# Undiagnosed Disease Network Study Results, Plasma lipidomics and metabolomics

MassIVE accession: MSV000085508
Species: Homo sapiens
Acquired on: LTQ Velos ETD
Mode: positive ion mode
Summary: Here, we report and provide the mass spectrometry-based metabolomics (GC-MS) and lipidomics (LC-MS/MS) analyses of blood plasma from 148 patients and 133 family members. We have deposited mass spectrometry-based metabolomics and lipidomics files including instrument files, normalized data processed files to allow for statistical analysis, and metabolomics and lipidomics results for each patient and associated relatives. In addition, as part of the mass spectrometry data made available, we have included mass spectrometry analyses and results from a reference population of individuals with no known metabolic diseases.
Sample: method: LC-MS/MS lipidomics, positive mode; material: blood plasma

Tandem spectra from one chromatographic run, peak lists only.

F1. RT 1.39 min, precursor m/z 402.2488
98.9859,6
122.9971,6
197.1202,7
211.0599,5
229.2206,5
255.1717,8
271.1503,9
273.0001,7
283.2961,30
287.2292,6
299.1440,5
305.0898,7
315.1149,5
326.2439,7
328.7472,8
329.3782,20
340.3452,10
343.1068,26
344.9730,12
357.2654,14
358.2717,11
359.1884,14
361.1805,10
367.1309,14
368.1633,17
383.9926,15
385.2311,100
386.2682,63

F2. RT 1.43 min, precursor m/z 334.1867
97.1185,20
99.0986,11
101.0667,25
109.0122,15
111.1475,10
113.0957,22
115.0789,25
123.1047,6
127.1507,4
131.1462,7
139.1712,4
141.0983,6
149.1136,12
155.1617,6
157.0534,14
167.1126,10
169.1259,23
171.1433,30
204.1497,8
215.0608,7
257.1460,8
271.1695,5
274.1755,9
276.1237,5
289.2331,5
299.1816,9
316.1332,41
317.1637,100

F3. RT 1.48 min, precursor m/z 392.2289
97.1317,16
99.0753,28
101.1255,8
109.1226,7
111.0858,10
113.0322,24
115.1314,13
123.0388,8
125.1238,8
127.0834,8
141.1253,8
149.1037,10
157.0403,19
167.0228,8
169.0543,8
171.1424,6
185.1341,6
227.2144,7
262.1853,13
279.2342,6
280.1678,7
329.1451,14
332.2043,11
341.1928,10
347.2836,9
357.0420,38
374.1501,56
375.1611,100

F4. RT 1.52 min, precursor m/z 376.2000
97.0713,9
99.0212,34
101.0596,6
109.0307,5
111.0150,7
113.0176,8
115.0838,7
123.1016,8
125.0905,5
127.1181,4
141.0993,5
157.0232,46
169.1838,10
181.1445,4
183.2164,4
215.0505,4
246.1539,8
295.2305,3
299.1751,8
301.0758,4
313.1982,7
316.1783,4
331.2632,8
340.2723,4
341.2534,34
357.2374,4
358.2463,17
359.1666,100

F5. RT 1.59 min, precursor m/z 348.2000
95.1284,3
97.0572,9
111.1309,5
113.0134,7
123.1322,7
127.0831,6
141.1845,5
157.1732,8
169.0641,12
171.0927,4
183.1431,4
229.2564,4
243.0617,5
273.1581,4
285.1939,9
297.1039,5
302.9716,12
313.3109,21
320.3593,3
330.3333,35
331.2030,100

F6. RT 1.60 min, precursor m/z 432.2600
99.0581,6
111.0425,3
113.0133,5
115.1322,4
123.1116,3
153.0215,4
155.1696,3
157.1250,4
302.2034,4
355.1923,5
369.2676,7
381.2205,6
387.0596,8
397.1697,15
414.4833,16
415.2210,100

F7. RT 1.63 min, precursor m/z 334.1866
109.1359,20
113.1476,21
115.0977,23
121.1523,5
125.1663,6
131.0553,7
139.1495,6
141.0807,9
149.0607,14
151.1897,5
155.1201,6
157.1728,19
165.1698,9
169.1411,29
171.1358,24
181.0900,6
187.2065,6
215.2628,9
257.0544,7
271.2483,4
283.1189,4
288.2227,4
292.1718,5
298.2004,8
299.0883,14
306.2209,4
316.2477,48
317.1933,100

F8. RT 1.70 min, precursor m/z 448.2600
97.0791,12
99.0649,17
101.1120,9
109.1367,15
111.1014,9
113.0968,13
115.0456,20
123.0614,14
125.0619,7
127.0520,7
137.0785,9
139.1635,7
141.1051,11
157.0837,14
165.1014,7
169.0880,26
171.0613,7
187.1528,7
204.0902,10
318.1277,37
371.2527,21
385.3150,16
397.3400,9
403.2995,12
413.1873,34
429.3873,10
430.3438,23
431.2115,100

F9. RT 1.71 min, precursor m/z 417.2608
97.0855,7
99.1277,10
111.0128,4
113.1072,5
123.1157,6
139.1297,3
141.1196,3
157.1377,7
169.1304,6
171.1406,4
215.1162,3
237.1469,3
295.1801,3
319.9617,3
341.1388,17
343.2619,7
355.2232,10
358.3218,7
373.3208,15
383.1993,26
399.0061,4
400.2829,19
401.2050,100

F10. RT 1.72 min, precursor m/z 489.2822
123.0571,6
137.0841,6
169.1428,6
215.1226,6
269.2121,7
283.1190,11
297.2102,8
299.1007,8
316.2701,6
329.1516,7
357.3851,7
359.2152,19
369.3414,7
385.2050,9
391.1715,8
401.2361,14
412.2687,7
425.4108,6
426.3495,8
429.2202,15
431.2355,20
443.4027,13
444.3570,7
445.2773,10
454.1764,24
471.1979,100
472.1823,74
480.7820,61

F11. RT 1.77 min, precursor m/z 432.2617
97.1131,3
99.0869,4
127.1704,4
156.8808,4
189.0393,4
255.0948,4
275.2511,4
303.2886,4
319.1797,5
320.9704,4
331.2380,4
333.1826,6
335.0025,5
345.2770,6
357.3670,5
370.4360,6
371.2979,4
373.1456,16
375.3557,6
382.3252,5
387.2786,12
388.1625,3
389.3631,4
391.3363,4
397.3685,12
398.2301,10
415.3529,61
416.2719,100

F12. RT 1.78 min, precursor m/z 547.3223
197.1638,9
237.2088,8
245.2149,9
259.0429,8
341.2190,13
343.2136,11
347.1741,11
357.2239,14
359.1555,21
373.4315,11
417.2604,45
427.2034,10
431.2879,8
443.3528,13
449.1538,35
459.3550,18
471.3445,18
485.4474,9
486.6728,10
487.3015,27
489.3223,29
503.2842,14
511.3067,21
512.3210,43
528.6715,57
529.3903,100
530.2598,73
538.2678,19

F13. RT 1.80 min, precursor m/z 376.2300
97.0583,12
99.0416,36
101.1022,3
109.1391,4
113.0618,7
123.0850,7
125.0871,4
141.1464,7
153.0735,4
157.0603,53
169.0879,8
171.1503,5
229.1428,3
246.2350,5
299.2161,7
301.2148,4
313.1341,7
331.2418,10
340.3397,4
341.2145,42
357.2700,3
358.3113,21
359.2000,100

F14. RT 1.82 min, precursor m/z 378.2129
85.0434,17
93.0730,9
97.0684,37
99.0308,65
101.1014,20
111.0204,22
113.0556,32
115.0446,47
125.1044,10
137.1499,8
141.0721,39
142.1398,8
156.9611,66
159.0836,8
171.0858,8
183.1614,9
248.0747,28
256.9440,8
290.1561,12
301.2397,9
315.0969,15
318.2721,26
333.1752,8
336.1958,7
343.1813,36
359.2189,13
360.1782,65
361.2032,100

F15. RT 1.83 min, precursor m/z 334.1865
97.1116,19
99.0591,21
101.0701,34
111.1396,16
113.1335,21
115.1327,23
123.0961,7
139.1528,8
143.1420,9
149.0837,23
155.1394,7
157.1476,20
167.0823,15
169.1473,24
171.1221,24
187.0795,12
203.2188,6
204.2254,6
215.1984,17
246.1613,6
257.1980,9
271.2054,14
274.2767,8
298.3198,7
299.2626,21
306.1729,6
316.2641,39
317.2523,100

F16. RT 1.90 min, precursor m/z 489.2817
123.1212,8
137.1501,8
269.2237,7
283.1576,14
327.2261,7
331.3075,8
357.1051,8
359.2517,17
369.2441,7
385.2885,7
391.1164,13
401.2306,16
412.3122,12
413.3368,9
425.2660,7
426.2748,10
427.2343,7
429.2960,31
431.3028,11
443.3606,15
444.2500,11
445.2768,11
453.2519,24
454.3308,32
470.2613,7
471.2806,75
472.2540,100
480.8671,60

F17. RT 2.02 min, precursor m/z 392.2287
97.0881,19
99.0424,25
101.1386,6
111.0925,11
113.0643,27
115.0714,16
123.1668,12
125.1123,9
127.1465,9
149.0740,9
150.0383,5
153.1447,8
157.0982,26
167.0576,8
169.1731,10
171.1417,6
187.1748,6
262.2214,7
280.1879,8
315.2423,6
329.1880,16
332.3246,6
341.2625,8
347.2616,8
357.2318,34
373.3365,8
374.3864,59
375.2058,100

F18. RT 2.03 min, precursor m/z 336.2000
97.0648,92
99.0436,42
101.0598,64
103.1227,28
108.9059,28
123.0812,52
131.0711,64
140.1177,25
142.9064,28
164.1075,37
165.2169,31
178.0733,27
219.7635,34
292.6893,29
318.1682,56
318.2118,100
332.1808,27

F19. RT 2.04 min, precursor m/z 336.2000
79.0862,5
97.0764,17
99.0987,12
111.1198,9
115.0919,11
131.1415,4
137.1389,9
149.1359,5
157.1656,7
164.1374,5
168.0181,7
190.1939,4
206.1096,4
213.1523,4
215.1595,5
222.0769,5
234.1092,5
248.2696,6
252.1783,5
276.2180,11
278.2913,14
285.2839,7
290.2046,6
293.1790,6
300.2979,12
301.2136,17
318.2310,100
319.1436,74

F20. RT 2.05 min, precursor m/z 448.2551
99.0269,11
101.1108,5
109.1345,11
113.0674,14
115.1401,12
123.0724,15
125.0407,7
137.1234,5
139.0631,5
141.0667,10
143.0549,5
155.1497,5
157.0447,11
169.1583,23
171.0960,6
187.1139,6
204.1745,7
243.1729,6
301.0757,6
318.1735,25
371.2107,10
381.2391,6
385.2411,12
397.2504,6
403.2646,9
413.1910,27
429.7834,13
431.0884,100

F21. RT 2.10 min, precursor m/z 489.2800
123.1472,6
197.0698,6
235.0952,8
270.8475,7
285.1238,7
301.0910,7
329.0642,6
357.2612,8
359.2385,18
361.2388,7
389.1656,9
391.1487,12
401.2835,10
413.3291,9
415.3168,11
427.1454,6
429.2370,22
431.2211,14
443.3716,7
444.2663,13
445.3177,11
453.3397,10
454.2655,15
457.3478,6
471.1807,100
472.2700,83
480.7621,85
489.2831,47

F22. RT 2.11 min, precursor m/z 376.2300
97.0392,10
99.0518,34
101.0461,5
109.1331,5
111.0316,5
113.0512,11
115.0260,6
123.0583,8
124.9943,4
127.0943,4
141.1280,5
157.0227,53
169.0375,8
171.1138,4
183.1075,4
184.9642,4
214.9049,4
246.1650,7
288.0803,3
299.1201,7
301.1599,7
313.2124,7
316.1697,5
330.3552,3
331.1886,9
341.1204,47
358.3246,16
359.1324,100

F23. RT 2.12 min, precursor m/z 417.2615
97.0784,9
99.0794,10
111.1245,5
113.1107,6
123.0339,7
125.1143,3
137.0318,3
153.1500,3
155.1195,3
157.1052,8
169.2205,6
197.1621,3
313.2296,3
330.0473,4
341.1682,19
355.2049,12
358.2668,5
367.1477,4
373.1683,13
383.2191,24
399.3609,5
400.4315,22
401.2336,100
409.1470,11
409.8077,4

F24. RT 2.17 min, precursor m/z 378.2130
85.0603,12
93.1238,6
99.0676,40
101.0971,16
113.0883,23
115.0512,19
123.0482,21
137.1726,8
141.0882,24
155.1647,9
157.0753,29
159.2017,9
231.1112,6
248.0849,25
280.0660,14
301.2471,6
303.1889,6
315.1579,9
318.2206,12
327.2831,7
332.2965,8
333.2394,8
336.4127,6
343.2265,21
354.9138,13
360.3217,51
361.2159,73
369.4364,100

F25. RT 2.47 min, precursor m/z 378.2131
95.1285,11
97.0452,43
99.0795,68
101.0887,19
109.0915,9
111.1212,27
113.1079,34
115.0649,51
123.1011,33
137.0933,17
141.1065,29
142.1286,12
157.1097,52
159.0716,12
191.0297,12
231.1540,17
248.1595,25
261.0027,25
290.2966,11
291.0938,9
301.2419,12
318.2416,11
319.2934,9
342.3141,10
343.2435,21
346.2598,18
360.2951,79
361.1965,100

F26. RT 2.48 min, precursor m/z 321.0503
165.0649,4
195.0487,100
261.1908,4
263.2395,4
275.2047,4
279.1373,6
285.2095,5
289.1396,3
303.1436,31
304.2547,3

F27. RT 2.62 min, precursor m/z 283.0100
89.0638,60
105.0693,6
111.0755,5
123.1541,8
133.0564,99
135.1050,4
139.1098,3
151.1653,3
153.1794,3
165.1094,3
169.1624,6
177.0898,100
181.0841,3
195.1318,31
201.0901,6
205.1565,3
207.1029,4
209.1096,21
221.1029,9
223.1973,11
225.0793,12
237.1268,9
239.1151,21
241.2162,3
247.2246,7
251.1582,7
264.3095,4
265.1815,57

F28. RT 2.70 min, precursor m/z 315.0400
118.9871,2
189.0293,1
219.0399,5
233.0408,1
237.0497,1
283.0114,11
287.1401,1
315.0376,100

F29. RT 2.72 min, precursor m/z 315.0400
123.0670,6
155.1846,5
169.0969,4
181.2014,13
183.1250,8
187.0682,16
197.1416,7
201.1696,4
209.2486,7
211.0962,15
219.0982,5
227.1095,22
233.0041,32
239.1730,4
241.1324,9
251.1776,5
255.0726,14
256.1387,6
257.1714,4
268.1921,7
269.2367,31
271.0941,9
273.2592,5
279.2324,5
283.0250,100
287.1600,29
297.1538,76
298.2383,29

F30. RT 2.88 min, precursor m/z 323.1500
123.0737,11
135.0609,5
137.0648,9
165.1595,6
169.1653,5
175.1003,4
179.1261,9
181.1838,5
191.1023,6
193.0879,16
195.1992,4
209.0834,33
221.1422,4
223.2123,15
235.1523,18
245.2034,7
249.1718,5
251.2061,5
259.3150,4
261.2509,5
263.1240,41
265.1524,20
277.2201,15
281.2901,7
287.2055,14
291.0469,8
304.2703,6
305.2071,100

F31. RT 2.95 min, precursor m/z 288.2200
85.0251,22
106.1322,17
111.1203,4
123.1239,7
127.1527,7
227.2504,5
229.1404,100
243.2197,3
253.1381,8
270.2703,32
271.0965,61

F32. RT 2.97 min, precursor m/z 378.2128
98.9850,49
101.0696,15
111.1165,18
113.0694,22
115.0355,41
123.0210,24
125.0490,8
131.0649,6
137.1028,9
139.0670,7
141.1193,16
153.0694,7
155.1871,12
157.1419,43
231.1486,12
248.2493,18
290.2463,8
303.2529,7
304.1805,7
315.2007,10
318.0572,15
319.1784,8
333.2424,9
342.3026,15
343.2601,16
359.2205,13
360.2298,70
361.1548,100

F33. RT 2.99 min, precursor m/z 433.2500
123.1021,8
169.1096,5
211.1274,4
213.0878,4
246.9942,4
263.2134,5
285.1159,7
287.0234,4
319.1750,7
320.8817,9
322.9864,8
345.1939,8
351.1475,5
356.1874,5
359.0241,9
370.2903,7
373.2062,16
375.2337,7
382.1131,4
387.2683,10
388.1767,6
397.2765,11
398.1872,16
401.3891,4
405.2398,4
415.2022,100
416.2964,84
433.2503,36

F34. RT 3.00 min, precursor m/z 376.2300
97.1187,14
99.0452,39
101.0597,4
109.0849,4
113.1347,10
115.0596,6
123.1156,9
127.0507,3
139.1092,4
141.0474,8
153.1334,4
155.1480,5
157.0448,52
169.0862,7
171.1514,5
181.1399,4
246.2543,5
271.1847,4
299.2281,8
301.1136,6
313.2487,9
325.2075,3
331.2498,7
341.1153,44
358.3778,22
359.1749,100

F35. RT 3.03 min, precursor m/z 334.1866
97.0452,86
99.0990,32
111.0686,40
113.1335,40
115.0835,73
123.0788,22
129.0770,9
131.1713,23
139.1432,16
141.1029,9
145.0798,12
149.1247,57
157.2008,23
167.1826,46
169.1478,53
171.2126,68
187.0758,15
189.0813,10
204.2022,24
225.1923,13
257.3237,10
271.1786,9
274.7157,8
299.1981,27
302.3361,11
306.3697,22
316.2770,72
317.2708,100

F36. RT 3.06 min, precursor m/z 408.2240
97.0666,44
99.0857,29
101.0889,17
109.0461,21
111.0439,17
113.0270,49
115.0625,36
123.1318,24
131.0955,16
137.1374,16
141.0011,13
157.1753,24
169.1576,27
171.1283,17
223.1037,12
278.1621,16
293.1747,13
345.2002,20
347.2703,17
348.3306,24
349.2220,21
357.2575,21
362.2047,12
363.2166,12
373.2760,26
389.2478,60
390.2641,95
391.2077,100

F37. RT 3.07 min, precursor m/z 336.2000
90.9859,26
94.1299,31
97.0649,60
99.0442,50
113.0593,43
115.0758,42
123.0807,54
131.0706,100
141.0909,54
149.0712,28
156.0850,35
188.9597,25
229.8837,28
231.0565,26
277.1416,49
318.2123,64

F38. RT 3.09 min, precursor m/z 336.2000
97.1360,16
98.9813,20
123.0727,14
131.0895,15
137.1704,6
141.1763,6
142.9582,7
155.0283,10
157.0094,7
163.1553,5
179.1362,9
189.1016,7
222.1808,7
234.0989,6
240.0867,6
258.2784,6
269.2308,10
273.2766,5
276.1686,6
277.2059,70
278.2422,8
290.2228,7
300.3704,10
301.2082,11
304.1478,8
317.3419,7
318.1856,100
319.2866,57

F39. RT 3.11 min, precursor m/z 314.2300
85.0718,19
153.1571,9
255.1492,100
296.2140,3
297.1431,6

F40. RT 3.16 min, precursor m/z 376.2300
97.0008,13
99.0287,35
101.0690,8
109.1059,7
111.0131,6
113.0504,12
115.0218,6
123.1587,7
125.0886,6
141.1229,8
153.0930,5
155.1514,4
157.0300,47
167.1027,4
169.1582,8
171.0734,4
183.0517,4
229.0957,5
246.2023,6
285.1288,4
299.0312,12
313.2663,7
331.1793,8
340.4136,7
341.2375,47
357.3488,5
358.2950,20
359.1273,100

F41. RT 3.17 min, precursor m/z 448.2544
97.0391,16
99.1380,18
101.0807,6
109.0997,13
111.1515,8
113.1122,12
115.1363,11
123.1385,17
125.1126,8
127.0970,9
137.0143,7
141.0687,11
153.1701,7
155.1958,7
157.0031,15
169.0791,30
204.1194,9
318.1983,34
371.1740,18
381.3240,7
385.2788,8
388.0680,9
397.1636,7
403.3732,9
413.1183,38
429.4593,9
430.3955,40
431.2666,100

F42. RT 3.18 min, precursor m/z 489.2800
123.1400,7
211.1779,9
269.2166,8
283.1276,15
299.3112,19
327.3184,6
333.1487,8
357.3368,7
359.2358,27
369.2447,7
377.2491,8
391.1156,7
401.2462,19
412.3198,12
413.3422,7
415.1708,8
425.2798,11
429.2518,24
431.4112,12
443.2664,8
444.3155,7
445.4005,7
453.4589,10
454.3930,17
457.2987,13
471.2644,100
472.2990,85
480.9010,37

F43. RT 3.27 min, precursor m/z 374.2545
99.1331,5
113.0867,18
123.1385,7
125.0778,3
146.1037,59
153.1805,4
157.1475,4
169.1169,9
297.1842,16
302.1989,3
311.2582,7
328.2495,3
329.2682,7
339.0334,17
355.3246,4
356.3556,24
357.1870,100

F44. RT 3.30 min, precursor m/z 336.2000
97.0648,14
110.1089,5
111.0808,13
115.0751,6
131.0706,6
166.0919,5
215.9846,6
220.2550,5
249.0745,5
276.1309,6
277.1405,7
318.2037,10
336.1969,100

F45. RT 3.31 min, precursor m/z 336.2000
101.1266,15
111.1323,6
115.0473,10
123.0451,10
131.0748,5
137.1148,5
138.1772,5
139.1463,5
164.2115,4
169.1239,5
170.1485,4
178.0700,4
179.1308,4
185.1369,4
254.2182,5
262.2660,5
273.2674,7
276.1612,13
277.1367,34
278.2879,7
280.2252,5
290.2076,10
291.2974,7
294.3434,4
300.1643,10
301.1190,19
318.2267,100
319.1916,64

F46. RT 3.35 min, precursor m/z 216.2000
100.1216,98
104.1239,6
156.0257,12
157.1578,5
158.2039,3
170.1588,9
174.2228,8
175.0212,19
180.1616,5
188.1456,4
189.0894,3
198.1478,100
199.2491,98
213.1984,7

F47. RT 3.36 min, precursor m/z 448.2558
97.0903,14
99.0416,14
109.0806,12
111.0593,6
113.0890,10
115.0686,14
123.0635,14
125.0580,8
127.1047,6
137.0898,6
141.1345,6
155.2007,5
157.0722,11
169.1408,22
187.1265,10
204.1682,8
318.2230,27
371.2808,12
381.3827,8
385.2994,9
388.2386,5
397.2567,7
403.3947,8
412.2921,5
413.2467,31
429.3902,9
430.4178,24
431.2703,100

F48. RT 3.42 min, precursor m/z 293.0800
109.0286,3
121.0400,4
156.9959,100
199.0430,8
251.0382,66

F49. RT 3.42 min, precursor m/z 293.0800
109.1226,3
123.1317,10
137.1593,5
149.1783,3
156.9810,58
165.1800,5
177.1472,3
179.1316,7
189.1838,4
191.2125,4
193.2139,4
195.1652,3
199.0137,17
205.0316,9
215.1471,6
217.1917,5
219.1272,4
233.1572,15
235.1157,13
247.2215,9
249.2349,4
250.9920,100
257.1875,18
265.0847,4
275.1247,86
276.2072,6
293.0782,73

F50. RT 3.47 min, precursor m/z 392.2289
97.0643,18
99.0450,29
101.1150,8
111.0468,11
113.0423,24
115.1183,13
123.1303,11
125.1215,10
127.1149,10
137.1443,7
141.1172,8
149.0468,9
157.1090,21
169.1816,12
171.0505,9
215.1906,7
262.2307,10
280.2253,7
329.2484,16
332.3172,14
341.2574,12
347.2447,8
348.2434,6
357.1516,40
373.2809,18
374.2906,53
375.1902,100
384.3508,5

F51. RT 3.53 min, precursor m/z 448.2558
97.0675,12
99.0522,16
101.0847,6
111.0865,7
113.0480,12
115.0314,14
123.0497,13
125.0105,6
127.1295,8
137.0667,6
141.1164,14
153.1110,7
157.0904,15
169.0647,25
187.0389,6
204.1509,8
229.1748,6
318.1854,29
371.1471,12
381.2513,6
385.3276,11
387.9070,6
403.2185,13
412.2507,6
413.2477,31
429.3053,10
430.3425,27
431.2072,100
